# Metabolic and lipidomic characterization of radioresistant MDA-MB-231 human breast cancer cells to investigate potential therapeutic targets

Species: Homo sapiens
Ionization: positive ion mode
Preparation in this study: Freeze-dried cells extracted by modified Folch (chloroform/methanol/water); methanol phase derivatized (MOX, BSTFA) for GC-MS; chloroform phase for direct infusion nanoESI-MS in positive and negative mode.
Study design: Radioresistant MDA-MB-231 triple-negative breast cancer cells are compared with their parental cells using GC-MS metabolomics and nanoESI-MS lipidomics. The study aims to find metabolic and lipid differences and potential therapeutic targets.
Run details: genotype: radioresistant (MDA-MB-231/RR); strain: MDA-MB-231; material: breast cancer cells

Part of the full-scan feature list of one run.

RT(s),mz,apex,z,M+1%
2,1011.7,1.3e5,-,-
2,1010.6,5.7e4,-,-
2,1013.6,6.3e4,-,-
2,802.6,8.0e4,-,-
3,801.3,6.3e4,-,-
3,563.1,4.4e4,-,-
4,720.4,4.9e4,-,-
4,594.7,3.9e4,-,-
4,786.9,1.4e5,-,-
4,1012.5,8.6e4,-,-
4,578.8,4.0e4,-,-
4,732.5,6.3e4,-,-
4,818.5,4.5e4,-,-
5,720.4,4.1e4,-,-
5,507.6,5.7e4,-,-
5,804.3,4.0e4,-,-
5,1013.3,7.0e4,-,-
5,786.1,6.8e4,-,-
5,820.4,3.9e4,1,61
5,800.9,6.9e4,-,-
5,507.6,6.1e4,-,-
5,1010.4,5.2e4,-,-
5,758.5,4.4e4,-,-
5,563.2,4.1e4,-,-
5,594.7,4.0e4,-,-
6,819.1,6.4e4,-,-
6,800.6,6.1e4,-,-
6,800.1,4.0e4,-,-
6,785.7,4.3e4,-,-
6,1011.8,1.1e5,-,-
7,787.6,9.5e4,-,-
7,804.0,5.6e4,-,-
7,802.9,9.3e4,-,-
7,1010.7,6.5e4,-,-
8,802.8,8.9e4,-,-
8,1011.4,1.2e5,-,-
8,819.0,6.8e4,-,-
8,786.5,1.1e5,-,-
8,563.2,4.2e4,-,-
8,761.5,6.7e4,-,-
8,759.8,3.9e4,-,-
8,758.6,4.8e4,-,-
9,800.8,6.8e4,-,-
9,1009.4,3.9e4,-,-
9,800.3,3.9e4,-,-
10,800.6,6.0e4,-,-
10,1012.3,1.1e5,-,-
10,819.3,5.9e4,-,-
10,787.5,1.0e5,-,-
11,506.7,1.3e5,1,46
11,594.7,3.9e4,-,-
11,818.6,5.8e4,-,-
11,506.6,1.5e5,1,40
11,788.0,7.9e4,-,-
11,804.2,5.0e4,-,-
11,785.9,4.3e4,-,-
11,734.6,4.0e4,-,-
11,1011.2,1.2e5,1,97
11,720.4,4.2e4,-,-
11,594.9,3.9e4,-,-
11,732.7,5.2e4,1,68
12,788.8,5.8e4,-,-
12,1013.6,4.4e4,-,-
12,507.6,5.8e4,-,-
12,1011.9,1.0e5,-,-
13,760.1,4.8e4,-,-
13,819.5,5.2e4,-,-
13,801.3,7.2e4,-,-
13,761.2,4.1e4,-,-
14,786.7,1.2e5,-,-
14,800.4,4.6e4,-,-
14,803.9,4.8e4,-,-
14,563.1,4.1e4,-,-
14,732.6,5.1e4,1,50
15,787.3,1.2e5,-,-
15,818.9,6.1e4,-,-
15,818.6,4.9e4,-,-
15,563.1,4.0e4,-,-
15,760.6,1.2e5,1,53
15,803.0,9.2e4,-,-
15,1011.0,1.3e5,-,-
15,579.0,4.1e4,1,46
15,761.1,7.4e4,-,-
15,732.6,7.3e4,-,-
15,610.9,4.0e4,-,-
16,786.1,6.9e4,-,-
16,895.5,4.0e4,-,-
16,804.5,4.5e4,1,40
16,758.5,4.8e4,-,-
16,1011.5,1.4e5,-,-
16,733.5,4.2e4,-,-
16,787.9,1.0e5,-,-
16,507.6,6.0e4,-,-
16,1009.5,4.3e4,-,-
16,785.7,4.0e4,-,-
16,801.0,8.2e4,-,-
16,761.4,7.0e4,-,-
17,786.7,1.4e5,-,-
17,803.7,6.5e4,-,-
17,801.7,4.8e4,-,-
17,819.8,4.3e4,-,-
17,507.9,4.8e4,-,-
17,1011.4,1.4e5,-,-
17,785.9,5.5e4,-,-
17,788.0,7.2e4,1,70
17,1009.3,4.3e4,-,-
18,802.0,5.7e4,-,-
18,818.9,7.0e4,-,-
18,804.1,5.8e4,-,-
18,594.9,5.4e4,-,-
18,1013.3,6.8e4,-,-
18,720.5,5.1e4,-,-
18,758.7,4.2e4,-,-
18,788.1,9.2e4,-,-
18,507.6,6.4e4,-,-
19,801.3,6.9e4,-,-
19,1013.3,6.2e4,-,-
19,785.0,4.0e4,-,-
19,800.9,8.0e4,-,-
19,818.3,4.4e4,-,-
19,1011.4,1.5e5,1,81
19,820.1,4.3e4,-,-
19,506.6,1.5e5,-,-
19,802.6,8.2e4,-,-
19,563.3,4.2e4,-,-
19,786.7,1.4e5,-,-
20,758.5,4.6e4,-,-
20,720.3,4.5e4,-,-
20,804.5,5.8e4,1,29
20,760.5,1.3e5,-,-
20,1012.3,1.1e5,-,-
20,1010.6,7.4e4,-,-
20,787.4,1.1e5,-,-
20,507.6,5.8e4,-,-
20,746.5,4.6e4,-,-
20,758.6,4.5e4,-,-
21,1011.3,1.5e5,-,-
21,761.5,8.0e4,-,-
21,804.0,6.0e4,-,-
21,804.2,5.8e4,-,-
21,532.2,4.8e4,1,48
21,595.0,4.2e4,-,-
21,802.5,7.9e4,-,-
21,732.7,6.5e4,-,-
21,803.3,9.5e4,-,-
21,563.2,4.6e4,-,-
22,1012.4,1.1e5,-,-
22,785.9,4.1e4,-,-
22,1009.4,4.4e4,-,-
22,760.6,1.3e5,-,-
22,802.8,9.9e4,-,-
22,789.3,4.5e4,-,-
22,1011.3,1.5e5,-,-
22,800.5,6.9e4,-,-
22,732.5,6.9e4,-,-
22,818.2,5.0e4,-,-
22,788.5,7.8e4,-,-
23,804.5,4.2e4,-,-
23,720.3,4.3e4,-,-
23,819.3,5.4e4,-,-
23,595.1,4.2e4,1,42
23,746.5,3.9e4,-,-
23,803.1,1.1e5,-,-
23,1009.4,4.0e4,-,-
23,760.6,1.2e5,-,-
24,1010.9,1.1e5,-,-
24,895.8,4.2e4,-,-
24,785.8,4.4e4,-,-
24,786.2,7.9e4,-,-
24,1010.6,5.3e4,-,-
24,1009.4,4.1e4,-,-
24,819.0,6.2e4,-,-
24,610.7,4.2e4,-,-
24,784.6,4.0e4,-,-
25,819.2,6.5e4,-,-
25,594.8,4.8e4,-,-
25,1013.4,6.0e4,-,-
25,734.5,3.9e4,-,-
25,760.5,1.4e5,-,-
25,563.2,4.0e4,-,-
25,788.1,7.3e4,-,-
25,820.1,4.8e4,-,-
25,1011.4,1.4e5,-,-
25,801.3,7.5e4,-,-
25,801.1,7.2e4,-,-
25,788.7,5.7e4,-,-
26,803.6,7.1e4,-,-
26,761.1,6.1e4,-,-
26,732.6,7.2e4,1,49
26,761.5,6.8e4,-,-
26,804.0,5.8e4,-,-
26,1010.8,9.1e4,-,-
26,787.3,1.3e5,-,-
26,818.2,4.0e4,-,-
26,804.5,4.9e4,-,-
26,895.6,3.9e4,1,77
27,788.4,8.5e4,-,-
27,782.6,3.9e4,-,-
27,1013.3,6.0e4,-,-
27,506.7,1.4e5,-,-
